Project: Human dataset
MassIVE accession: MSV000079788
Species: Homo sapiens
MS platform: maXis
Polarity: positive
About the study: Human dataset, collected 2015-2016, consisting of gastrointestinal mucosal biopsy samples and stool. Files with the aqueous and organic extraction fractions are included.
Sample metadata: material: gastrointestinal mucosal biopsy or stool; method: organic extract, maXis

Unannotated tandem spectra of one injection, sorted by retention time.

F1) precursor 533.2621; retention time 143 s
|| Mass || Int. ||
|| 331.143 || 38 ||
|| 327.147 || 20 ||
|| 313.133 || 68 ||
|| 244.116 || 44 ||
|| 226.103 || 24 ||
|| 216.122 || 31 ||
|| 203.127 || 24 ||
|| 201.111 || 61 ||
|| 187.097 || 27 ||
|| 173.119 || 100 ||

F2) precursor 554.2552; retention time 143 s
|| Mass || Int. ||
|| 407.133 || 15 ||
|| 336.099 || 33 ||
|| 258.130 || 16 ||
|| 256.151 || 30 ||
|| 221.080 || 15 ||
|| 185.118 || 75 ||
|| 157.125 || 100 ||
|| 143.073 || 22 ||
|| 136.068 || 21 ||
|| 129.095 || 16 ||

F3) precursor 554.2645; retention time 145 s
|| Mass || Int. ||
|| 407.139 || 17 ||
|| 336.105 || 25 ||
|| 276.143 || 18 ||
|| 258.135 || 23 ||
|| 256.155 || 32 ||
|| 193.090 || 15 ||
|| 185.120 || 77 ||
|| 157.127 || 100 ||
|| 143.075 || 21 ||
|| 136.070 || 25 ||

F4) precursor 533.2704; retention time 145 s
|| Mass || Int. ||
|| 331.146 || 54 ||
|| 327.152 || 22 ||
|| 313.138 || 54 ||
|| 244.118 || 53 ||
|| 213.114 || 23 ||
|| 203.131 || 24 ||
|| 201.115 || 45 ||
|| 187.099 || 20 ||
|| 173.121 || 100 ||
|| 145.053 || 21 ||

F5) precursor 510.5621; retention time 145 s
|| Mass || Int. ||
|| 488.260 || 31 ||
|| 436.209 || 22 ||
|| 337.183 || 28 ||
|| 258.098 || 28 ||
|| 247.097 || 22 ||
|| 209.094 || 24 ||
|| 201.080 || 23 ||
|| 175.110 || 46 ||
|| 136.069 || 100 ||
|| 110.066 || 48 ||

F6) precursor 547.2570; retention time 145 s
|| Mass || Int. ||
|| 336.107 || 40 ||
|| 256.152 || 47 ||
|| 201.111 || 42 ||
|| 183.105 || 51 ||
|| 175.111 || 48 ||
|| 173.118 || 40 ||
|| 173.087 || 42 ||
|| 159.104 || 47 ||
|| 157.126 || 100 ||
|| 136.069 || 75 ||

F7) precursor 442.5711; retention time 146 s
|| Mass || Int. ||
|| 298.126 || 33 ||
|| 230.140 || 31 ||
|| 230.068 || 40 ||
|| 195.032 || 33 ||
|| 185.048 || 71 ||
|| 175.111 || 65 ||
|| 169.090 || 59 ||
|| 143.112 || 39 ||
|| 141.096 || 32 ||
|| 129.097 || 100 ||

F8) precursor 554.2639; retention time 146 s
|| Mass || Int. ||
|| 407.138 || 19 ||
|| 336.105 || 28 ||
|| 258.133 || 21 ||
|| 256.154 || 24 ||
|| 193.089 || 18 ||
|| 185.120 || 86 ||
|| 157.127 || 100 ||
|| 143.076 || 21 ||
|| 136.070 || 26 ||
|| 129.097 || 26 ||

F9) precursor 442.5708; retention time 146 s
|| Mass || Int. ||
|| 298.126 || 32 ||
|| 230.067 || 31 ||
|| 213.041 || 28 ||
|| 185.047 || 64 ||
|| 175.111 || 71 ||
|| 169.090 || 67 ||
|| 158.085 || 30 ||
|| 143.111 || 34 ||
|| 141.096 || 33 ||
|| 129.096 || 100 ||

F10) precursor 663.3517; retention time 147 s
|| Mass || Int. ||
|| 663.354 || 21 ||
|| 456.273 || 39 ||
|| 343.145 || 19 ||
|| 230.140 || 17 ||
|| 230.067 || 100 ||
|| 213.040 || 20 ||
|| 202.073 || 24 ||
|| 185.048 || 20 ||
|| 175.110 || 20 ||
|| 129.096 || 20 ||

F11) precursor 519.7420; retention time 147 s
|| Mass || Int. ||
|| 279.123 || 16 ||
|| 276.159 || 21 ||
|| 216.089 || 15 ||
|| 198.078 || 67 ||
|| 159.069 || 25 ||
|| 141.059 || 51 ||
|| 131.075 || 38 ||
|| 129.096 || 100 ||
|| 120.075 || 21 ||
|| 113.065 || 28 ||

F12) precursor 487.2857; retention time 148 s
|| Mass || Int. ||
|| 272.150 || 48 ||
|| 209.085 || 41 ||
|| 201.117 || 76 ||
|| 185.119 || 42 ||
|| 173.122 || 50 ||
|| 172.066 || 70 ||
|| 147.107 || 37 ||
|| 129.096 || 100 ||
|| 120.077 || 51 ||
|| 110.068 || 59 ||

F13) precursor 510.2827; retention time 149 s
|| Mass || Int. ||
|| 510.290 || 29 ||
|| 361.186 || 38 ||
|| 251.141 || 82 ||
|| 242.139 || 28 ||
|| 225.114 || 28 ||
|| 223.147 || 100 ||
|| 206.119 || 54 ||
|| 178.130 || 31 ||
|| 175.114 || 30 ||
|| 110.066 || 92 ||

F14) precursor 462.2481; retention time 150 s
|| Mass || Int. ||
|| 247.071 || 21 ||
|| 244.161 || 16 ||
|| 244.124 || 48 ||
|| 219.130 || 100 ||
|| 201.121 || 16 ||
|| 187.104 || 46 ||
|| 173.125 || 32 ||
|| 145.057 || 34 ||
|| 132.099 || 38 ||
|| 129.099 || 20 ||

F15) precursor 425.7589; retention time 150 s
|| Mass || Int. ||
|| 361.191 || 30 ||
|| 253.161 || 14 ||
|| 251.146 || 32 ||
|| 242.147 || 24 ||
|| 223.152 || 45 ||
|| 178.130 || 40 ||
|| 147.109 || 14 ||
|| 130.085 || 15 ||
|| 129.099 || 28 ||
|| 110.069 || 100 ||

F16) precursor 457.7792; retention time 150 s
|| Mass || Int. ||
|| 416.277 || 38 ||
|| 228.132 || 41 ||
|| 201.122 || 38 ||
|| 173.088 || 36 ||
|| 155.079 || 50 ||
|| 147.110 || 38 ||
|| 130.085 || 47 ||
|| 129.100 || 100 ||
|| 120.079 || 39 ||
|| 102.053 || 36 ||

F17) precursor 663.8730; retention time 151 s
|| Mass || Int. ||
|| 663.874 || 100 ||
|| 248.155 || 83 ||
|| 230.145 || 18 ||
|| 217.077 || 18 ||
|| 200.134 || 17 ||
|| 182.125 || 16 ||
|| 155.115 || 15 ||
|| 147.110 || 38 ||
|| 130.085 || 18 ||
|| 129.099 || 88 ||

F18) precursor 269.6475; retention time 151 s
|| Mass || Int. ||
|| 239.100 || 28 ||
|| 222.100 || 13 ||
|| 200.096 || 8 ||
|| 154.029 || 100 ||
|| 153.019 || 8 ||
|| 124.083 || 8 ||
|| 123.067 || 19 ||
|| 122.057 || 13 ||
|| 119.058 || 54 ||
|| 110.071 || 13 ||

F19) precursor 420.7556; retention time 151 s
|| Mass || Int. ||
|| 397.200 || 22 ||
|| 300.150 || 20 ||
|| 284.119 || 100 ||
|| 256.125 || 23 ||
|| 218.145 || 27 ||
|| 199.176 || 56 ||
|| 187.067 || 22 ||
|| 155.079 || 80 ||
|| 147.110 || 34 ||
|| 129.099 || 28 ||

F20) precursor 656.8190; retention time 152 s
|| Mass || Int. ||
|| 646.334 || 38 ||
|| 645.334 || 97 ||
|| 534.789 || 23 ||
|| 438.147 || 22 ||
|| 348.176 || 39 ||
|| 325.176 || 46 ||
|| 261.149 || 22 ||
|| 212.096 || 100 ||
|| 185.085 || 34 ||
|| 184.101 || 22 ||

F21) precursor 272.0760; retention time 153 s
|| Mass || Int. ||
|| 272.074 || 8 ||
|| 239.097 || 27 ||
|| 222.095 || 8 ||
|| 155.030 || 12 ||
|| 154.027 || 100 ||
|| 152.012 || 8 ||
|| 123.063 || 11 ||
|| 122.055 || 14 ||
|| 119.056 || 48 ||
|| 108.045 || 6 ||

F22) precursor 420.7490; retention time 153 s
|| Mass || Int. ||
|| 307.671 || 38 ||
|| 300.146 || 22 ||
|| 284.114 || 100 ||
|| 256.121 || 38 ||
|| 218.142 || 32 ||
|| 199.174 || 28 ||
|| 155.075 || 66 ||
|| 147.108 || 32 ||
|| 129.098 || 47 ||
|| 120.076 || 38 ||

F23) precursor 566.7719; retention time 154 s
|| Mass || Int. ||
|| 260.187 || 23 ||
|| 240.125 || 26 ||
|| 226.112 || 28 ||
|| 215.132 || 92 ||
|| 213.079 || 21 ||
|| 201.080 || 21 ||
|| 197.122 || 27 ||
|| 187.139 || 20 ||
|| 147.107 || 31 ||
|| 129.098 || 100 ||

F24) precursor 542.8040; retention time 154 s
|| Mass || Int. ||
|| 379.202 || 26 ||
|| 268.157 || 51 ||
|| 227.167 || 46 ||
|| 200.177 || 22 ||
|| 199.174 || 100 ||
|| 181.091 || 21 ||
|| 175.113 || 34 ||
|| 169.128 || 24 ||
|| 169.091 || 74 ||
|| 141.097 || 26 ||

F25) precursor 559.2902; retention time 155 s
|| Mass || Int. ||
|| 357.165 || 44 ||
|| 313.174 || 14 ||
|| 246.135 || 28 ||
|| 242.141 || 13 ||
|| 229.111 || 56 ||
|| 225.116 || 20 ||
|| 214.148 || 17 ||
|| 201.116 || 100 ||
|| 197.122 || 35 ||
|| 101.067 || 23 ||

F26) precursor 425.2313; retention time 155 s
|| Mass || Int. ||
|| 343.185 || 29 ||
|| 272.152 || 90 ||
|| 260.188 || 39 ||
|| 256.156 || 20 ||
|| 201.117 || 90 ||
|| 185.122 || 31 ||
|| 173.123 || 100 ||
|| 147.108 || 46 ||
|| 130.082 || 23 ||
|| 129.098 || 45 ||

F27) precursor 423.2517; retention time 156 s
|| Mass || Int. ||
|| 343.192 || 23 ||
|| 272.155 || 52 ||
|| 260.192 || 23 ||
|| 201.120 || 93 ||
|| 185.125 || 19 ||
|| 173.125 || 100 ||
|| 147.110 || 36 ||
|| 145.058 || 20 ||
|| 130.083 || 29 ||
|| 129.100 || 44 ||

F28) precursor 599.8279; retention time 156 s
|| Mass || Int. ||
|| 526.275 || 48 ||
|| 492.784 || 48 ||
|| 492.283 || 100 ||
|| 413.195 || 70 ||
|| 330.160 || 50 ||
|| 248.156 || 98 ||
|| 169.130 || 48 ||
|| 155.079 || 83 ||
|| 147.110 || 46 ||
|| 127.084 || 94 ||

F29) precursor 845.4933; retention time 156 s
|| Mass || Int. ||
|| 845.491 || 100 ||
|| 586.304 || 9 ||
|| 515.274 || 10 ||
|| 426.227 || 9 ||
|| 402.263 || 19 ||
|| 331.229 || 15 ||
|| 331.153 || 9 ||
|| 272.154 || 8 ||
|| 260.192 || 9 ||
|| 147.109 || 9 ||

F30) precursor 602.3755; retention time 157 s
|| Mass || Int. ||
|| 526.278 || 57 ||
|| 492.283 || 100 ||
|| 413.195 || 66 ||
|| 330.160 || 54 ||
|| 248.156 || 82 ||
|| 217.078 || 48 ||
|| 198.084 || 50 ||
|| 169.131 || 53 ||
|| 155.078 || 87 ||
|| 127.084 || 92 ||
